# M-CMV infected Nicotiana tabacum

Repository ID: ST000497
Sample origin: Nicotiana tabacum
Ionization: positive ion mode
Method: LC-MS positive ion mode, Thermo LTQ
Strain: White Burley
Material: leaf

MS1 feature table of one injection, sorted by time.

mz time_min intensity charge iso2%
620.9 6.12 3.1e4 1 -
824.6 6.12 2.2e4 - -
153.1 6.12 2.2e4 - -
619.7 6.12 1.8e4 1 -
297.3 6.12 1.6e4 - -
873.6 6.12 1.5e4 1 -
917.6 6.12 1.4e4 - -
762.0 6.12 1.3e4 - -
662.5 6.12 1.2e4 - -
441.6 6.12 1.1e4 - -
266.1 6.12 1.1e4 - -
975.9 6.12 1.1e4 - -
438.7 6.12 1.0e4 - -
881.8 6.13 3.7e4 - -
454.1 6.13 3.4e4 1 -
265.1 6.13 2.3e4 - -
459.3 6.13 1.6e4 - -
605.7 6.13 1.5e4 - -
695.0 6.13 2.5e4 - -
689.6 6.13 1.6e4 1 -
990.8 6.13 1.2e4 - -
871.7 6.13 1.2e4 - -
910.4 6.14 1.9e4 - -
901.5 6.14 1.1e4 - -
868.9 6.14 1.1e4 - -
613.3 6.15 4.8e4 - -
903.8 6.15 2.5e4 - -
837.7 6.15 1.6e4 - -
951.1 6.15 1.5e4 - -
960.5 6.15 5.6e4 1 -
589.6 6.15 4.9e4 1 -
908.4 6.15 4.7e4 - -
907.5 6.15 4.2e4 - -
943.9 6.15 3.1e4 1 -
741.8 6.15 2.6e4 1 -
628.4 6.15 2.3e4 - -
791.9 6.15 2.1e4 - -
303.6 6.15 1.9e4 - -
824.8 6.15 1.4e4 - -
951.8 6.15 1.3e4 - -
950.8 6.15 1.2e4 - -
936.4 6.15 1.2e4 - -
772.9 6.15 1.0e4 - -
833.0 6.15 1.0e4 - -
982.3 6.16 4.1e4 1 -
908.1 6.16 4.1e4 - -
907.2 6.16 3.7e4 - -
904.6 6.16 3.5e4 - -
981.2 6.16 3.2e4 - -
568.7 6.16 2.1e4 - -
911.8 6.16 1.9e4 - -
770.2 6.16 1.7e4 - -
271.3 6.16 1.7e4 - -
591.7 6.16 1.6e4 - -
705.9 6.16 1.6e4 - -
839.9 6.16 1.4e4 - -
192.4 6.16 1.2e4 - -
867.8 6.16 1.1e4 - -
324.3 6.16 1.0e4 - -
987.9 6.17 4.4e4 1 29
834.5 6.17 3.8e4 1 -
586.5 6.17 3.4e4 1 -
301.3 6.17 2.6e4 1 -
792.8 6.17 2.3e4 - -
683.5 6.17 1.9e4 - -
862.7 6.17 1.7e4 - -
786.5 6.17 1.5e4 1 -
392.3 6.17 1.1e4 - -
959.6 6.17 1.0e4 - -
713.7 6.17 1.0e4 - -
879.0 6.17 2.0e4 - -
938.8 6.17 1.7e4 - -
892.7 6.17 1.5e4 1 -
607.9 6.18 5.2e4 - -
962.5 6.18 3.4e4 - -
916.7 6.18 1.0e4 - -
968.9 6.19 5.8e4 1 16
960.1 6.19 2.1e4 - -
896.7 6.19 1.7e4 1 -
829.9 6.19 1.3e4 - -
902.0 6.19 1.2e4 - -
850.4 6.19 1.2e4 - -
879.9 6.20 3.0e4 - -
882.6 6.20 2.6e4 - -
836.6 6.20 2.3e4 - -
639.9 6.20 2.0e4 - -
629.6 6.20 1.7e4 - -
592.9 6.20 1.6e4 - -
918.7 6.20 1.1e4 1 -
941.8 6.20 1.1e4 1 -
957.9 6.20 1.1e4 - -
852.6 6.20 1.1e4 - -
885.7 6.20 5.7e4 - -
798.4 6.20 4.7e4 - -
905.8 6.20 3.3e4 - -
963.5 6.20 2.3e4 1 -
865.4 6.20 1.9e4 - -
822.8 6.20 1.7e4 - -
684.5 6.20 1.7e4 - -
913.0 6.20 1.7e4 1 -
863.8 6.20 1.6e4 - -
984.3 6.20 1.6e4 - -
923.8 6.20 1.5e4 - -
685.5 6.20 1.4e4 - -
898.7 6.20 1.3e4 1 -
686.5 6.20 1.3e4 - -
390.6 6.20 1.3e4 - -
332.3 6.20 1.2e4 - -
956.0 6.20 1.0e4 1 -
838.7 6.20 1.0e4 - -
980.2 6.21 3.2e4 - -
624.5 6.21 2.2e4 1 -
910.4 6.21 1.9e4 - -
905.4 6.21 1.7e4 - -
807.9 6.21 1.5e4 - -
825.8 6.21 1.4e4 - -
936.8 6.21 1.3e4 - -
998.9 6.21 1.2e4 1 -
761.3 6.21 1.1e4 - -
712.4 6.21 1.1e4 - -
567.7 6.21 1.0e4 - -
599.7 6.22 2.0e4 1 -
667.4 6.22 1.5e4 - -
821.9 6.22 1.3e4 - -
594.4 6.23 6.0e4 1 16
805.9 6.23 5.3e4 - -
925.7 6.23 3.4e4 - -
409.3 6.23 3.1e4 1 -
585.7 6.23 1.9e4 - -
947.8 6.23 1.1e4 1 -
921.8 6.23 1.1e4 1 -
870.7 6.23 1.1e4 - -
747.0 6.23 1.0e4 - -
462.3 6.23 1.0e4 - -
429.6 6.23 1.9e4 - -
893.5 6.23 1.5e4 - -
863.2 6.23 1.1e4 - -
444.3 6.23 1.1e4 - -
747.8 6.24 5.1e4 1 15
872.8 6.24 1.9e4 - -
812.7 6.24 1.6e4 - -
875.9 6.24 1.0e4 1 -
702.6 6.25 4.5e4 1 19
845.5 6.25 3.4e4 - -
741.8 6.25 2.5e4 - -
880.7 6.25 2.4e4 - -
782.7 6.25 2.1e4 - -
771.6 6.25 2.1e4 1 -
740.6 6.25 2.0e4 - -
909.8 6.25 1.9e4 - -
861.9 6.25 1.4e4 - -
848.7 6.25 1.3e4 1 -
847.6 6.25 1.1e4 - -
776.8 6.25 1.1e4 1 -
850.7 6.25 1.1e4 - -
763.7 6.25 1.1e4 - -
654.8 6.25 1.0e4 - -
764.4 6.26 4.3e4 1 -
820.7 6.26 1.3e4 - -
795.5 6.26 1.1e4 - -
767.7 6.26 5.0e4 - -
886.7 6.26 4.1e4 1 -
666.4 6.26 3.0e4 - -
789.8 6.26 1.7e4 1 -
642.5 6.26 1.4e4 - -
873.9 6.26 1.4e4 - -
980.6 6.26 1.3e4 - -
794.9 6.26 1.0e4 - -
141.1 6.27 3.5e4 - -
840.6 6.27 3.2e4 1 -
937.8 6.27 3.1e4 - -
871.8 6.27 2.5e4 - -
638.7 6.27 2.5e4 - -
666.7 6.27 2.4e4 - -
904.9 6.27 2.2e4 - -
846.5 6.27 2.2e4 - -
589.7 6.27 1.6e4 - -
889.9 6.27 1.3e4 - -
948.4 6.27 1.2e4 1 -
939.7 6.27 1.2e4 - -
445.3 6.27 1.2e4 - -
891.6 6.27 1.0e4 - -
992.0 6.27 1.0e4 - -
659.5 6.27 1.0e4 - -
784.6 6.28 1.8e4 - -
788.8 6.28 1.7e4 - -
953.8 6.28 1.7e4 1 -
419.4 6.28 1.5e4 - -
950.3 6.28 1.1e4 - -
930.4 6.28 1.1e4 - -
698.5 6.29 2.5e4 - -
637.6 6.29 1.9e4 - -
627.7 6.29 1.8e4 - -
881.8 6.29 3.3e4 - -
882.3 6.30 4.9e4 1 -
880.4 6.30 3.0e4 1 -
879.6 6.30 1.1e4 - -
601.2 6.31 1.2e4 - -
348.1 6.31 1.1e4 - -
93.0 6.32 4.9e4 - -
187.0 6.32 3.7e4 - -
200.9 6.32 3.5e4 - -
206.1 6.32 1.7e4 - -
359.2 6.32 1.2e4 - -
94.1 6.32 1.2e4 - -
105.9 6.33 2.5e4 - -
86.2 6.33 1.2e4 - -
139.1 6.34 3.2e4 - -
105.1 6.34 2.1e4 - -
97.8 6.35 3.8e4 - -
305.1 6.35 1.9e4 - -
204.2 6.38 5.6e4 - -
165.0 6.38 2.7e4 - -
232.1 6.38 1.2e4 - -
202.1 6.39 2.4e4 - -
298.0 6.39 1.0e4 - -
203.1 6.39 3.7e4 - -
296.0 6.39 1.7e4 - -
80.2 6.39 1.4e4 - -
295.0 6.41 2.6e4 - -
297.1 6.41 1.0e4 - -
303.5 6.43 1.7e4 - -
441.0 6.44 1.0e4 - -
200.1 6.45 3.0e4 - -
310.1 6.45 1.1e4 - -
186.1 6.46 5.2e4 - -
188.0 6.46 2.0e4 - -
189.0 6.47 1.4e4 - -
192.1 6.47 1.1e4 - -
213.0 6.47 1.9e4 - -
194.0 6.49 2.1e4 - -
116.0 6.54 5.5e4 - -
162.1 6.54 1.6e4 - -
286.4 6.54 1.4e4 - -
193.2 6.54 1.2e4 - -
266.1 6.54 1.1e4 - -
195.2 6.66 5.1e4 - -
210.0 6.73 2.7e4 - -
209.3 6.77 1.8e4 - -
303.5 7.29 1.1e4 - -
